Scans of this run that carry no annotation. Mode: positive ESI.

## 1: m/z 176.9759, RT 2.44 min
89.937 / 63, 125.003 / 42, 151.046 / 37, 157.969 / 45, 158.961 / 54, 159.970 / 40, 165.027 / 40, 174.986 / 46, 176.974 / 100

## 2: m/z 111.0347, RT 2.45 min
88.023 / 21, 97.029 / 28, 98.523 / 23, 99.515 / 49, 99.532 / 100

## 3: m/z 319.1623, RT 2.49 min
138.950 / 65, 187.117 / 69, 216.922 / 46, 231.057 / 71, 237.155 / 49, 251.951 / 100, 260.034 / 68, 260.909 / 99, 317.142 / 66

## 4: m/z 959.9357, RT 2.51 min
438.117 / 70, 467.203 / 87, 484.147 / 86, 514.035 / 74, 577.150 / 100, 624.500 / 66, 678.955 / 66, 764.072 / 61, 771.401 / 90, 877.717 / 64

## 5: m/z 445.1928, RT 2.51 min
159.088 / 8, 161.095 / 7, 187.112 / 6, 193.084 / 17, 205.119 / 7, 235.132 / 9, 247.136 / 13, 248.135 / 6, 265.142 / 100, 266.152 / 13

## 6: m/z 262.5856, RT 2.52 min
143.040 / 43, 173.112 / 60, 182.933 / 46, 203.067 / 42, 212.067 / 56, 217.117 / 36, 228.073 / 43, 243.035 / 41, 245.067 / 44, 251.090 / 100

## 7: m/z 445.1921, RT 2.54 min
156.085 / 15, 168.091 / 15, 173.996 / 17, 175.079 / 14, 185.095 / 12, 193.078 / 11, 247.130 / 43, 256.843 / 15, 265.146 / 100, 428.711 / 12

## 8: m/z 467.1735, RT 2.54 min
143.033 / 65, 171.136 / 68, 207.100 / 88, 210.103 / 53, 296.849 / 74, 301.823 / 85, 393.835 / 61, 432.718 / 100, 448.838 / 66, 458.035 / 54

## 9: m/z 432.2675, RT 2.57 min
89.058 / 7, 131.070 / 6, 133.085 / 23, 177.111 / 23, 181.057 / 5, 185.080 / 5, 239.149 / 7, 296.945 / 4, 415.253 / 100, 416.254 / 16

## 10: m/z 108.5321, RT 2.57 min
90.948 / 100, 98.925 / 19

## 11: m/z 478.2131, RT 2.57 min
115.039 / 64, 133.048 / 85, 137.062 / 50, 149.093 / 43, 250.075 / 73, 259.080 / 44, 263.132 / 36, 295.096 / 100, 367.097 / 47, 375.303 / 40

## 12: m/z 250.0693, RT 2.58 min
101.004 / 34, 143.003 / 28, 176.032 / 36, 184.057 / 67, 185.043 / 30, 193.061 / 100, 203.039 / 23, 227.962 / 28, 232.151 / 53, 241.074 / 40

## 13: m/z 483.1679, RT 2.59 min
207.086 / 85, 243.073 / 95, 250.084 / 76, 254.069 / 100, 318.099 / 95, 330.397 / 68, 404.891 / 75, 416.100 / 70, 454.986 / 77, 464.877 / 70

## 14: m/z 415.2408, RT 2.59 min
89.058 / 25, 133.087 / 100, 177.111 / 47, 202.106 / 42, 234.960 / 32, 240.024 / 29, 311.827 / 32, 346.010 / 30, 361.829 / 33, 386.882 / 37

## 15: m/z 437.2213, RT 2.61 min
166.128 / 65, 252.928 / 86, 284.855 / 88, 285.189 / 100, 340.886 / 84, 388.855 / 63, 392.862 / 92, 407.205 / 72, 414.885 / 79, 418.986 / 69

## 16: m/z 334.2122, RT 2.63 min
152.065 / 4, 197.117 / 6, 199.133 / 5, 215.127 / 100, 216.129 / 18, 217.149 / 6, 308.912 / 4, 313.940 / 5, 328.126 / 4, 332.219 / 5

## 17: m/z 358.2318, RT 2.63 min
89.061 / 27, 133.084 / 35, 148.100 / 20, 177.106 / 19, 232.930 / 19, 298.246 / 18, 331.213 / 36, 341.180 / 19, 341.218 / 100, 342.215 / 24

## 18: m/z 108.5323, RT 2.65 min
86.006 / 22, 87.003 / 29, 97.513 / 28, 98.511 / 100, 100.285 / 6, 106.788 / 4, 107.018 / 11

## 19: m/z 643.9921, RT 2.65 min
374.855 / 100, 386.067 / 99, 412.774 / 75, 454.385 / 94, 473.081 / 87, 480.766 / 97, 502.807 / 78, 518.794 / 80, 556.107 / 74, 569.001 / 76

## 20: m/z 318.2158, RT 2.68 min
98.974 / 8, 109.102 / 8, 115.053 / 11, 181.050 / 11, 199.133 / 100, 249.107 / 7, 272.895 / 13, 276.176 / 9, 282.919 / 10, 302.932 / 11

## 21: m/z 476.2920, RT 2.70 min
89.057 / 27, 133.082 / 25, 177.113 / 24, 216.122 / 36, 260.109 / 29, 261.117 / 30, 396.850 / 24, 459.281 / 100, 460.282 / 52, 474.235 / 86

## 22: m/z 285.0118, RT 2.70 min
92.050 / 6, 108.043 / 43, 156.011 / 100, 157.016 / 10, 189.092 / 7, 249.254 / 6, 257.935 / 9, 263.924 / 9, 272.958 / 6, 283.149 / 8

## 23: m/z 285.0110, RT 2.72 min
92.050 / 8, 108.044 / 9, 109.048 / 8, 110.058 / 11, 130.018 / 13, 156.009 / 100, 157.010 / 10, 185.189 / 7, 223.127 / 7, 283.151 / 13

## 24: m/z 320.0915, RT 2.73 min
109.100 / 40, 132.958 / 36, 174.965 / 37, 199.135 / 100, 200.136 / 51, 213.082 / 35, 232.101 / 44, 249.110 / 33, 269.000 / 47, 318.227 / 89

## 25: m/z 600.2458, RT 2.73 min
120.110 / 7, 205.097 / 8, 207.112 / 7, 221.118 / 11, 249.113 / 100, 250.116 / 13, 267.122 / 48, 268.124 / 11, 351.057 / 7, 453.099 / 8

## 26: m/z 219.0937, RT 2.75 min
115.092 / 51, 174.065 / 50, 175.074 / 73, 177.065 / 72, 189.087 / 100, 203.069 / 30

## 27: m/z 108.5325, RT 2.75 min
97.515 / 54, 98.509 / 100

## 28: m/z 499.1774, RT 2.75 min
127.035 / 76, 151.035 / 99, 171.027 / 68, 182.052 / 73, 213.074 / 62, 232.087 / 63, 425.091 / 76, 428.848 / 64, 431.841 / 100, 460.948 / 63

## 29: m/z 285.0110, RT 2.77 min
93.069 / 22, 151.034 / 26, 155.956 / 27, 156.012 / 100, 183.099 / 38, 236.071 / 27, 251.124 / 34, 265.898 / 20, 267.160 / 22, 278.071 / 23

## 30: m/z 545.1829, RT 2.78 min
317.932 / 53, 330.922 / 66, 410.421 / 54, 412.835 / 60, 497.176 / 100, 507.493 / 73, 508.012 / 79, 523.924 / 67, 535.498 / 57, 543.309 / 64

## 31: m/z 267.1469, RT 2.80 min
179.062 / 53, 201.934 / 83, 220.067 / 100, 233.097 / 35, 237.009 / 58, 249.012 / 60, 249.117 / 73

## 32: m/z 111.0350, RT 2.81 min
87.005 / 100, 88.001 / 55, 88.021 / 78, 100.033 / 69

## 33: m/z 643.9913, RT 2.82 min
138.060 / 75, 163.038 / 100, 191.068 / 79, 278.007 / 100, 301.043 / 94, 345.095 / 98, 384.009 / 73, 404.994 / 83, 471.380 / 70, 583.958 / 75

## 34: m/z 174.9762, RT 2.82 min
120.952 / 18, 132.036 / 25, 151.934 / 18, 156.957 / 19, 156.975 / 22, 161.991 / 25, 174.974 / 100

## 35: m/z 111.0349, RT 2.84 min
98.508 / 63, 99.010 / 49, 99.143 / 10, 99.531 / 100, 99.945 / 14, 107.515 / 23, 108.534 / 48, 108.549 / 20

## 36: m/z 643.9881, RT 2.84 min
307.035 / 87, 345.109 / 100, 345.984 / 61, 351.888 / 87, 360.849 / 69, 464.200 / 64, 512.001 / 62, 540.004 / 82, 562.488 / 69, 575.230 / 91

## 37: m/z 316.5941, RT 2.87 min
177.012 / 20, 181.051 / 48, 187.071 / 27, 237.111 / 22, 248.082 / 20, 249.109 / 100, 273.037 / 20, 297.942 / 21, 305.090 / 54, 314.108 / 42

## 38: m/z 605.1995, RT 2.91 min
259.004 / 61, 361.941 / 100, 366.094 / 64, 372.102 / 65, 429.846 / 58, 443.159 / 59, 467.107 / 64, 489.803 / 72, 574.806 / 64, 584.086 / 65

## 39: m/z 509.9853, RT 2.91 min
170.107 / 18, 249.108 / 17, 251.087 / 15, 315.023 / 15, 338.892 / 15, 342.933 / 17, 391.971 / 15, 451.483 / 18, 507.310 / 15, 507.497 / 100

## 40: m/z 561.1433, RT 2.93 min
202.050 / 65, 214.925 / 72, 219.067 / 100, 257.016 / 63, 288.922 / 88, 426.836 / 83, 479.183 / 68, 488.081 / 79, 513.627 / 72, 552.072 / 72

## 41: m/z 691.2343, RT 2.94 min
113.072 / 48, 214.126 / 53, 267.146 / 48, 273.143 / 52, 463.909 / 60, 533.836 / 49, 545.200 / 100, 545.921 / 54, 546.192 / 63, 547.223 / 54

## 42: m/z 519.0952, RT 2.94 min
245.937 / 29, 297.098 / 29, 395.473 / 29, 452.472 / 30, 454.943 / 37, 461.002 / 32, 475.698 / 29, 498.523 / 36, 507.495 / 100, 516.477 / 25

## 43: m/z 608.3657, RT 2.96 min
133.083 / 100, 135.004 / 46, 177.112 / 64, 424.113 / 50, 445.156 / 65, 536.858 / 48, 563.177 / 43, 591.349 / 87, 592.368 / 65, 605.223 / 100

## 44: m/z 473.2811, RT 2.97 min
103.074 / 100, 133.083 / 40, 147.099 / 87, 177.112 / 47, 191.130 / 34, 209.138 / 23, 221.134 / 24, 378.109 / 22, 395.133 / 27, 429.289 / 22

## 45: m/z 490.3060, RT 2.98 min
133.087 / 23, 151.982 / 12, 177.112 / 25, 189.093 / 21, 309.065 / 12, 341.227 / 14, 421.186 / 15, 471.322 / 13, 473.294 / 100, 474.302 / 27

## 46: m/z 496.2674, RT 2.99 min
130.084 / 94, 163.077 / 82, 187.038 / 100, 321.926 / 79, 341.138 / 84, 358.101 / 79, 397.330 / 95, 464.215 / 89, 466.817 / 81, 480.800 / 83

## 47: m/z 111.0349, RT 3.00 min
79.017 / 67, 88.023 / 100, 97.031 / 40, 99.013 / 26, 100.882 / 6

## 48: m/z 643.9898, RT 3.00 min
189.088 / 66, 211.096 / 61, 313.098 / 72, 343.150 / 81, 437.802 / 64, 481.805 / 87, 503.948 / 80, 504.110 / 89, 524.128 / 100, 623.288 / 91

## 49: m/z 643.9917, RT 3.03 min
185.080 / 70, 227.024 / 92, 409.012 / 64, 514.773 / 67, 523.256 / 84, 536.805 / 73, 559.239 / 100, 565.763 / 69, 640.617 / 77, 641.782 / 75

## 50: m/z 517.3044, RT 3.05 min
89.057 / 81, 103.076 / 57, 133.086 / 63, 147.100 / 83, 175.098 / 35, 177.111 / 90, 211.096 / 44, 221.136 / 100, 327.199 / 54, 507.502 / 57

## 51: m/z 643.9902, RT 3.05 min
233.080 / 61, 348.083 / 100, 359.111 / 60, 464.061 / 71, 465.217 / 61, 488.978 / 91, 499.805 / 68, 504.312 / 73, 560.530 / 63, 565.286 / 61

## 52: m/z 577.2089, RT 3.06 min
181.121 / 37, 233.115 / 31, 256.884 / 38, 313.027 / 44, 445.191 / 45, 489.147 / 33, 498.733 / 37, 532.799 / 35, 538.764 / 35, 575.216 / 100

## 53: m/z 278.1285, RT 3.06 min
161.050 / 68, 168.077 / 100, 183.078 / 86, 197.881 / 67, 201.011 / 87, 213.006 / 69, 233.171 / 80, 256.125 / 74, 268.942 / 79, 275.084 / 74

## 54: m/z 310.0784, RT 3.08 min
128.985 / 38, 145.063 / 44, 167.066 / 100, 174.045 / 42, 193.040 / 54, 209.044 / 55, 210.055 / 43, 219.022 / 67, 275.064 / 50, 291.102 / 47

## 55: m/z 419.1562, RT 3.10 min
167.069 / 52, 173.062 / 24, 205.084 / 33, 315.087 / 31, 330.110 / 100, 331.116 / 44, 343.118 / 22, 369.132 / 22, 383.147 / 56, 401.156 / 64

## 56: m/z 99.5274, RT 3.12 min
88.022 / 35, 99.529 / 100

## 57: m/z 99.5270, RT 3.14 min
97.026 / 31, 99.529 / 100

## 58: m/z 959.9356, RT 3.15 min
107.056 / 100, 355.920 / 89, 365.146 / 64, 415.085 / 76, 433.075 / 84, 440.720 / 89, 461.518 / 67, 791.030 / 72, 834.449 / 64, 857.854 / 63

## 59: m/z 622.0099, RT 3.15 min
269.946 / 44, 288.929 / 31, 331.957 / 65, 351.958 / 43, 445.140 / 30, 455.987 / 32, 475.986 / 45, 477.989 / 61, 540.005 / 100, 558.014 / 41

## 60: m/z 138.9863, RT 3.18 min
84.961 / 6, 102.966 / 43, 120.980 / 100, 138.990 / 51

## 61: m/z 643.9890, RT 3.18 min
279.098 / 89, 311.246 / 76, 431.934 / 100, 455.953 / 72, 470.290 / 69, 500.126 / 86, 504.346 / 79, 525.613 / 98, 535.979 / 72, 558.947 / 68

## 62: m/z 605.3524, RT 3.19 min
103.075 / 78, 133.086 / 100, 147.101 / 94, 177.111 / 83, 191.122 / 19, 221.143 / 31, 235.156 / 20, 327.162 / 22, 353.221 / 19, 515.295 / 23

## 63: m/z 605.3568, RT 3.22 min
103.074 / 77, 133.089 / 47, 158.078 / 49, 191.125 / 38, 331.111 / 40, 411.796 / 42, 460.849 / 49, 463.829 / 60, 503.791 / 39, 605.364 / 100

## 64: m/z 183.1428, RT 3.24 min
100.078 / 15, 117.069 / 8, 123.132 / 6, 140.996 / 8, 141.957 / 10, 147.082 / 3, 156.139 / 100, 157.140 / 6, 159.969 / 23, 177.980 / 14

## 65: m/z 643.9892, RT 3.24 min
122.076 / 25, 251.085 / 38, 280.049 / 29, 327.183 / 23, 482.271 / 27, 536.804 / 29, 559.687 / 25, 641.338 / 93, 641.430 / 25, 642.335 / 100

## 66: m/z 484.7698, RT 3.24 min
89.058 / 100, 133.084 / 62, 151.072 / 41, 203.071 / 35, 246.847 / 43, 299.143 / 44, 373.115 / 37, 392.830 / 41, 474.818 / 47, 476.277 / 68

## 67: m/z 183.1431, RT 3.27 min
97.966 / 14, 130.970 / 12, 132.010 / 11, 141.958 / 16, 156.138 / 100, 158.979 / 18, 159.975 / 27, 160.068 / 12, 177.981 / 18, 183.147 / 34

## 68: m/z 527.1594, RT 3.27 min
153.055 / 3, 155.070 / 2, 181.049 / 100, 182.052 / 12, 185.080 / 20, 186.083 / 3, 199.060 / 7, 325.092 / 4, 343.103 / 12, 344.109 / 3

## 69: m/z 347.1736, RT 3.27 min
181.049 / 96, 188.099 / 55, 252.080 / 59, 259.123 / 46, 287.018 / 63, 302.050 / 100, 311.232 / 49, 328.080 / 61, 331.039 / 66, 345.192 / 52

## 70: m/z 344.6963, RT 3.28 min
133.102 / 27, 151.086 / 32, 181.048 / 100, 182.054 / 27, 237.031 / 25, 249.955 / 40, 283.184 / 26, 303.026 / 31, 327.161 / 34, 343.101 / 29

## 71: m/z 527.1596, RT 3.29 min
153.053 / 3, 173.075 / 3, 181.049 / 100, 182.052 / 6, 185.081 / 23, 186.085 / 5, 199.058 / 10, 325.092 / 10, 343.101 / 20, 344.112 / 5

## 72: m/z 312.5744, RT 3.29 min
125.095 / 24, 181.049 / 100, 237.870 / 29, 241.005 / 30, 256.027 / 23, 279.146 / 25, 287.933 / 24, 292.070 / 33, 295.044 / 23, 298.029 / 24

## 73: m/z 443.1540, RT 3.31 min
133.090 / 71, 187.110 / 77, 211.052 / 68, 251.914 / 94, 255.916 / 100, 257.857 / 52, 313.087 / 66, 395.220 / 83, 397.358 / 65, 411.333 / 56

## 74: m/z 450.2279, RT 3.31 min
89.058 / 91, 117.092 / 83, 178.120 / 74, 218.887 / 88, 232.124 / 92, 340.030 / 79, 343.346 / 69, 358.896 / 89, 439.260 / 100, 447.733 / 78

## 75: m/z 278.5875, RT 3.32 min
151.047 / 52, 163.075 / 47, 186.062 / 41, 198.057 / 42, 207.046 / 39, 212.920 / 53, 237.070 / 88, 242.303 / 43, 261.102 / 44, 267.084 / 100

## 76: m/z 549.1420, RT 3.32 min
133.085 / 71, 133.968 / 87, 184.065 / 80, 417.831 / 76, 467.745 / 77, 488.324 / 87, 515.161 / 100, 516.136 / 65, 526.528 / 86, 531.014 / 77

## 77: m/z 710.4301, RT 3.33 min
89.060 / 62, 103.071 / 74, 103.103 / 44, 133.084 / 100, 161.117 / 49, 175.094 / 59, 283.171 / 44, 365.831 / 44, 516.979 / 48, 693.423 / 50

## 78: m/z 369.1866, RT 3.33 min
101.058 / 34, 217.120 / 32, 229.925 / 28, 260.961 / 29, 287.976 / 31, 325.158 / 29, 349.199 / 50, 351.017 / 33, 366.722 / 35, 367.200 / 100

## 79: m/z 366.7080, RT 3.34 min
103.072 / 42, 217.126 / 51, 219.021 / 50, 228.907 / 58, 248.086 / 42, 251.124 / 85, 307.905 / 51, 331.249 / 47, 358.199 / 44, 365.190 / 100

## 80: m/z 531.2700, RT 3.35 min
133.083 / 46, 170.104 / 61, 331.100 / 47, 389.848 / 55, 450.900 / 53, 507.491 / 89, 510.002 / 60, 520.791 / 47, 525.352 / 64, 528.279 / 100

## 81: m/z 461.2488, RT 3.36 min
89.058 / 79, 133.084 / 57, 134.090 / 40, 177.112 / 100, 210.114 / 30, 221.143 / 32, 234.087 / 29, 283.015 / 31, 368.879 / 30, 422.176 / 27

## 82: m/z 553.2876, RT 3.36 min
133.086 / 49, 268.942 / 57, 361.185 / 49, 435.223 / 49, 493.267 / 67, 530.997 / 47, 537.283 / 67, 543.307 / 51, 550.293 / 100, 550.826 / 85

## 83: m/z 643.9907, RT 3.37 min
185.101 / 59, 261.084 / 58, 279.051 / 64, 283.074 / 58, 348.854 / 58, 483.791 / 73, 522.150 / 100, 531.221 / 61, 635.300 / 68, 641.293 / 93

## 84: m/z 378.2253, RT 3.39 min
89.059 / 21, 103.074 / 100, 133.088 / 33, 147.103 / 38, 173.100 / 19, 177.108 / 28, 195.118 / 22, 221.141 / 46, 223.151 / 22, 309.192 / 20

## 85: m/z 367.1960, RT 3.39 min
89.060 / 63, 133.085 / 100, 168.071 / 62, 168.109 / 73, 251.126 / 81, 252.127 / 69, 264.071 / 59, 360.094 / 62, 365.163 / 71, 365.196 / 64

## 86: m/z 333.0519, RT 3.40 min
149.058 / 26, 202.103 / 28, 239.070 / 28, 242.897 / 30, 291.150 / 30, 303.925 / 29, 313.140 / 30, 313.196 / 45, 320.913 / 26, 331.215 / 100

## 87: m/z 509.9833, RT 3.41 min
154.989 / 27, 242.081 / 22, 433.934 / 21, 451.184 / 24, 454.935 / 32, 460.268 / 22, 480.497 / 25, 494.764 / 32, 498.492 / 76, 507.498 / 100

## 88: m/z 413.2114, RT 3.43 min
133.090 / 100, 151.088 / 83, 173.094 / 69, 225.093 / 67, 233.113 / 72, 311.051 / 81, 351.888 / 83, 385.047 / 66, 388.882 / 64, 402.730 / 84

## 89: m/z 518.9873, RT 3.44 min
180.078 / 12, 282.052 / 9, 342.909 / 9, 415.717 / 9, 498.498 / 19, 507.499 / 37, 507.997 / 27, 516.283 / 64, 516.782 / 100, 517.287 / 9

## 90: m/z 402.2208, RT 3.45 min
89.063 / 48, 133.087 / 60, 144.079 / 47, 177.113 / 100, 202.109 / 45, 214.060 / 46, 328.200 / 46, 348.068 / 62, 375.110 / 50, 392.258 / 43

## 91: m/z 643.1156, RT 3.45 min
151.037 / 18, 187.057 / 17, 251.075 / 15, 327.125 / 13, 333.060 / 100, 334.065 / 29, 462.956 / 14, 464.883 / 14, 586.779 / 15, 607.848 / 15

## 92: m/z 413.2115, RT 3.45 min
89.056 / 93, 263.884 / 86, 287.153 / 69, 329.888 / 100, 349.223 / 93, 350.863 / 71, 370.869 / 95, 395.203 / 84, 403.225 / 80, 411.264 / 66

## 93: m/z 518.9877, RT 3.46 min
99.077 / 29, 177.110 / 33, 239.925 / 26, 328.829 / 21, 359.163 / 23, 359.940 / 22, 428.980 / 23, 457.045 / 23, 507.499 / 100, 516.510 / 29

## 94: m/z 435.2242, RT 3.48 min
133.091 / 58, 147.101 / 76, 166.933 / 42, 363.133 / 32, 396.125 / 37, 397.877 / 41, 425.746 / 38, 432.233 / 57, 432.733 / 100, 433.234 / 78

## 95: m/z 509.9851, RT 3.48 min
200.025 / 23, 306.963 / 23, 312.957 / 23, 321.927 / 24, 368.885 / 24, 433.958 / 25, 479.810 / 23, 480.477 / 24, 498.495 / 84, 507.497 / 100

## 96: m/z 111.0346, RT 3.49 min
79.022 / 100, 87.000 / 92, 88.019 / 77, 96.006 / 30, 97.028 / 73, 109.039 / 98

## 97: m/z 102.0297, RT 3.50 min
84.957 / 23, 88.021 / 100, 97.028 / 27

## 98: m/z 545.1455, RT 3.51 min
103.041 / 100, 144.074 / 97, 191.075 / 63, 353.861 / 67, 390.854 / 73, 392.372 / 86, 426.873 / 73, 478.768 / 63, 516.258 / 82, 526.502 / 82

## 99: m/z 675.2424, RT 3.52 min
151.037 / 92, 169.049 / 75, 181.053 / 40, 181.082 / 16, 295.131 / 23, 313.091 / 100, 314.094 / 23, 327.161 / 20, 579.106 / 15, 615.038 / 15

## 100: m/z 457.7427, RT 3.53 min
103.074 / 72, 188.099 / 81, 189.124 / 62, 234.071 / 78, 248.987 / 77, 361.078 / 66, 370.098 / 66, 389.894 / 96, 441.129 / 100, 442.091 / 64

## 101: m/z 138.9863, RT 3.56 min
84.958 / 69, 102.968 / 100, 120.981 / 69

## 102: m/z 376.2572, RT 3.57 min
157.105 / 11, 177.090 / 15, 214.960 / 11, 257.172 / 100, 258.180 / 64, 260.976 / 13, 281.029 / 9, 326.394 / 13, 365.889 / 10, 366.123 / 13

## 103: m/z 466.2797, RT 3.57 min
87.042 / 18, 89.057 / 45, 103.075 / 100, 133.086 / 37, 133.101 / 24, 147.100 / 32, 177.108 / 35, 251.123 / 17, 283.176 / 19, 332.863 / 15

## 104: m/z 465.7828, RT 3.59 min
89.061 / 78, 142.095 / 50, 179.073 / 44, 250.154 / 39, 261.952 / 38, 333.383 / 49, 347.183 / 56, 446.867 / 100, 449.126 / 41, 463.247 / 53

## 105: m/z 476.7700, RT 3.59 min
96.056 / 89, 265.165 / 95, 377.888 / 100, 393.223 / 82, 406.825 / 75, 415.104 / 94, 429.511 / 80, 447.547 / 95, 464.792 / 93, 468.284 / 94

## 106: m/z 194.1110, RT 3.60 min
135.045 / 81, 140.959 / 69, 147.117 / 25, 165.010 / 22, 174.977 / 78, 176.981 / 100, 177.978 / 42, 184.947 / 26, 185.185 / 14, 188.974 / 51

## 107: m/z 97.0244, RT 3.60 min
96.047 / 27, 97.006 / 100

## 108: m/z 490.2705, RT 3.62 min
89.057 / 90, 103.076 / 70, 133.082 / 100, 147.101 / 35, 164.921 / 33, 177.110 / 43, 199.129 / 35, 292.986 / 35, 400.812 / 34, 419.177 / 35

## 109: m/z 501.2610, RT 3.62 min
104.088 / 29, 177.114 / 41, 241.137 / 31, 441.148 / 100, 442.152 / 76, 466.960 / 28, 498.283 / 49, 498.496 / 64, 498.792 / 38, 499.276 / 41

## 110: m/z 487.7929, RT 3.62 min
102.067 / 56, 117.094 / 56, 147.098 / 70, 177.111 / 100, 185.079 / 56, 199.125 / 59, 232.130 / 63, 429.845 / 53, 464.865 / 50, 486.253 / 88

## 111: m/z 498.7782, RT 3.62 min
89.061 / 26, 134.095 / 14, 153.057 / 13, 356.384 / 16, 356.820 / 18, 417.205 / 13, 423.756 / 16, 438.823 / 13, 441.151 / 100, 442.159 / 26

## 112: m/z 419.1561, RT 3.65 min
167.072 / 35, 193.087 / 32, 307.092 / 32, 315.089 / 36, 330.106 / 100, 331.123 / 49, 343.114 / 55, 369.130 / 36, 383.149 / 97, 401.155 / 81

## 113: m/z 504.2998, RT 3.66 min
147.105 / 8, 215.130 / 100, 216.132 / 10, 231.089 / 6, 368.393 / 7, 383.347 / 7, 441.154 / 8, 442.149 / 21, 443.159 / 9, 466.965 / 7

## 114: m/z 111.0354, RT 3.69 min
74.929 / 62, 80.088 / 25, 96.008 / 16, 97.023 / 100, 99.959 / 18, 109.030 / 17

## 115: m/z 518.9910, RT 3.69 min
150.969 / 34, 209.040 / 27, 384.868 / 37, 451.502 / 45, 498.493 / 64, 499.002 / 27, 506.583 / 40, 507.438 / 32, 507.492 / 100, 508.500 / 30

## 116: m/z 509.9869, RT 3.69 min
137.073 / 41, 196.106 / 35, 248.910 / 42, 360.092 / 41, 395.985 / 40, 438.811 / 48, 479.897 / 48, 498.490 / 54, 499.983 / 36, 507.495 / 100

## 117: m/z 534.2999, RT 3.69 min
103.076 / 100, 133.084 / 42, 219.135 / 38, 257.143 / 31, 297.188 / 53, 346.911 / 36, 395.160 / 30, 429.345 / 35, 454.469 / 43, 469.897 / 30

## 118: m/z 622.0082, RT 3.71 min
191.074 / 30, 204.976 / 27, 222.016 / 25, 309.956 / 33, 391.977 / 26, 475.992 / 40, 493.281 / 28, 496.191 / 27, 540.009 / 100, 619.229 / 26

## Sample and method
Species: Homo sapiens
Mass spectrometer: maXis
Sample: method: C18 reverse phase, ESI positive, maXis; material: facial skin swab; clinical group: healthy; extract: ethanol-water 1:1
Study: Shiseido skin samples
MassIVE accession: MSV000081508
